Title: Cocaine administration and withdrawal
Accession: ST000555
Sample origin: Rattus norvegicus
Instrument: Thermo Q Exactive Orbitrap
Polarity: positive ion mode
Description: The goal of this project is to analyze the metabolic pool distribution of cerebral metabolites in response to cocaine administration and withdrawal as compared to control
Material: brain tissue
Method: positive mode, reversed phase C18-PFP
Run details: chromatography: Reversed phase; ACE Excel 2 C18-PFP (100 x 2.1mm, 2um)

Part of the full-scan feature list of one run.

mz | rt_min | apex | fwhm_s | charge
793.4 | 4.74 | 5.5e4 | 2 | -
525.9 | 4.74 | 3.9e4 | 4 | -
643.7 | 4.75 | 8.7e4 | 3 | -
636.8 | 4.75 | 8.0e4 | 3 | -
539.8 | 4.75 | 7.6e4 | 3 | 1
188.0 | 4.75 | 7.3e4 | 3 | -
260.1 | 4.75 | 6.4e4 | 2 | -
646.3 | 4.75 | 5.6e4 | 2 | -
805.5 | 4.75 | 5.2e4 | 2 | -
633.4 | 4.75 | 5.0e4 | 2 | -
794.3 | 4.75 | 4.7e4 | 2 | -
531.0 | 4.75 | 4.0e4 | 2 | -
546.0 | 4.75 | 3.5e4 | 4 | -
530.1 | 4.75 | 3.4e4 | 2 | -
804.7 | 4.75 | 3.0e4 | 3 | -
543.1 | 4.75 | 9.2e4 | 2 | 1
240.2 | 4.75 | 7.5e4 | 3 | -
244.2 | 4.75 | 6.8e4 | 3 | -
652.4 | 4.75 | 6.0e4 | 2 | 1
546.9 | 4.75 | 5.7e4 | 3 | -
545.5 | 4.75 | 5.2e4 | 2 | -
645.2 | 4.75 | 4.9e4 | 2 | -
538.0 | 4.75 | 4.3e4 | 3 | -
539.0 | 4.75 | 3.8e4 | 2 | -
644.2 | 4.75 | 3.7e4 | 2 | -
265.2 | 4.75 | 2.9e4 | 6 | -
315.2 | 4.75 | 2.6e4 | 6 | -
657.8 | 4.76 | 9.0e4 | 2 | 1
551.1 | 4.76 | 7.4e4 | 3 | 1
661.4 | 4.76 | 6.6e4 | 2 | -
268.3 | 4.76 | 6.2e4 | 3 | -
654.3 | 4.76 | 5.5e4 | 2 | -
651.0 | 4.76 | 5.0e4 | 2 | 1
559.5 | 4.76 | 4.2e4 | 3 | -
547.7 | 4.76 | 4.1e4 | 2 | -
659.7 | 4.76 | 3.4e4 | 2 | -
826.3 | 4.76 | 3.1e4 | 3 | -
673.5 | 4.77 | 8.0e4 | 2 | -
379.2 | 4.77 | 7.0e4 | 2 | 1
554.0 | 4.77 | 5.9e4 | 4 | -
